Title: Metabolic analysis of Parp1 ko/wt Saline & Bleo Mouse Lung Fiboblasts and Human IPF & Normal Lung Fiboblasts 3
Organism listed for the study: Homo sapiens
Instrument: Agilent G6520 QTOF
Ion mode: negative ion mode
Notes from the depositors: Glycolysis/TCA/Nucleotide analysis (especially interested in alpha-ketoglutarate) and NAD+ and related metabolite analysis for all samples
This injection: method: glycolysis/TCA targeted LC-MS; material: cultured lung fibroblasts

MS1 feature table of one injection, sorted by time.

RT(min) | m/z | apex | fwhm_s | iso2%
1.24 | 724.485 | 1.1e3 | 20 | -
1.24 | 271.083 | 9.1e2 | 9 | -
1.24 | 225.078 | 7.9e2 | 18 | -
1.26 | 603.958 | 1.2e3 | 100 | -
1.27 | 978.976 | 1.1e3 | 88 | -
1.27 | 994.028 | 8.7e2 | 35 | -
1.27 | 258.920 | 8.3e2 | 24 | -
1.29 | 242.175 | 1.2e3 | 51 | -
1.29 | 1046.012 | 1.1e3 | 11 | -
1.30 | 728.995 | 2.3e3 | 33 | -
1.30 | 305.245 | 9.0e2 | 13 | -
1.30 | 271.087 | 8.6e2 | 38 | -
1.32 | 223.025 | 1.1e3 | 9 | -
1.32 | 116.928 | 1.1e3 | 46 | -
1.34 | 983.995 | 2.6e3 | 33 | -
1.34 | 176.989 | 1.4e3 | 42 | -
1.34 | 325.182 | 9.9e2 | 60 | -
1.34 | 242.218 | 8.5e2 | 4 | -
1.35 | 1007.999 | 1.5e3 | 50 | -
1.35 | 305.015 | 1.0e3 | 19 | -
1.35 | 724.986 | 1.0e3 | 39 | -
1.35 | 1034.988 | 9.7e2 | 32 | -
1.35 | 593.975 | 8.1e2 | 32 | -
1.37 | 113.020 | 8.0e2 | 38 | -
1.39 | 152.933 | 1.2e3 | 21 | -
1.39 | 380.981 | 8.6e2 | 14 | -
1.40 | 279.163 | 7.7e2 | 17 | -
1.42 | 171.100 | 1.1e3 | 5 | -
1.42 | 301.213 | 7.7e2 | 27 | -
1.44 | 151.052 | 1.7e3 | 21 | -
1.44 | 183.005 | 1.1e3 | 45 | -
1.45 | 209.072 | 9.9e2 | 11 | -
1.45 | 497.165 | 8.7e2 | 10 | -
1.47 | 210.933 | 1.3e3 | 9 | -
1.49 | 1046.002 | 1.1e3 | 26 | -
1.49 | 312.170 | 9.8e2 | 19 | -
1.50 | 269.243 | 1.3e3 | 13 | -
1.50 | 195.032 | 7.6e2 | 6 | -
1.52 | 305.019 | 1.0e3 | 15 | -
1.52 | 593.981 | 9.6e2 | 21 | -
